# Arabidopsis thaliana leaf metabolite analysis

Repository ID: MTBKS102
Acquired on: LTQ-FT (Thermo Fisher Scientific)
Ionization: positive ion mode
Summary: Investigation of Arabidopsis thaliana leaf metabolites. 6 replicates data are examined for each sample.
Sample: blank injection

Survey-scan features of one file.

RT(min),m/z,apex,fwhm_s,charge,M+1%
20.68,1148.763,8.5e3,8,-,-
20.69,271.188,1.1e4,14,-,-
20.73,1125.626,7.9e3,8,-,-
20.73,380.036,4.9e3,17,-,-
20.74,311.995,2.0e4,79,-,-
20.74,307.995,5.7e3,16,-,-
20.77,607.264,7.2e3,9,-,-
20.77,1102.646,6.6e3,12,-,-
20.80,611.288,7.8e3,11,-,-
20.80,271.188,6.1e3,6,-,-
20.86,821.909,7.0e3,8,-,-
20.86,609.264,6.9e3,12,-,-
20.88,378.039,7.8e3,12,-,-
20.94,271.188,1.2e4,28,-,-
20.94,249.208,5.0e3,6,-,-
20.96,1104.704,9.5e3,11,-,-
21.02,607.265,6.7e3,12,-,-
21.03,811.919,1.5e4,23,-,-
21.05,821.406,8.1e3,6,-,-
21.10,249.206,1.6e4,32,-,-
21.13,540.612,1.2e4,30,-,-
21.14,378.039,9.0e3,10,-,-
21.20,540.946,8.4e3,9,-,-
21.22,376.042,1.4e4,10,-,-
21.22,1104.706,9.9e3,6,-,-
21.22,611.287,7.7e3,7,-,-
21.22,609.264,6.5e3,22,-,-
21.24,818.412,7.7e3,6,-,-
21.24,610.294,5.8e3,12,-,-
21.27,1125.627,6.0e3,10,-,-
21.28,1121.731,9.0e3,5,-,-
21.36,311.995,1.5e4,5,-,-
21.39,609.291,1.2e4,7,-,-
21.41,821.405,8.0e3,7,-,-
21.42,311.995,1.6e4,7,-,-
21.42,271.188,1.1e4,12,-,-
21.50,611.287,8.7e3,20,-,-
21.51,249.206,1.7e4,22,-,-
21.51,810.386,1.1e4,27,-,-
21.51,609.264,9.7e3,32,-,-
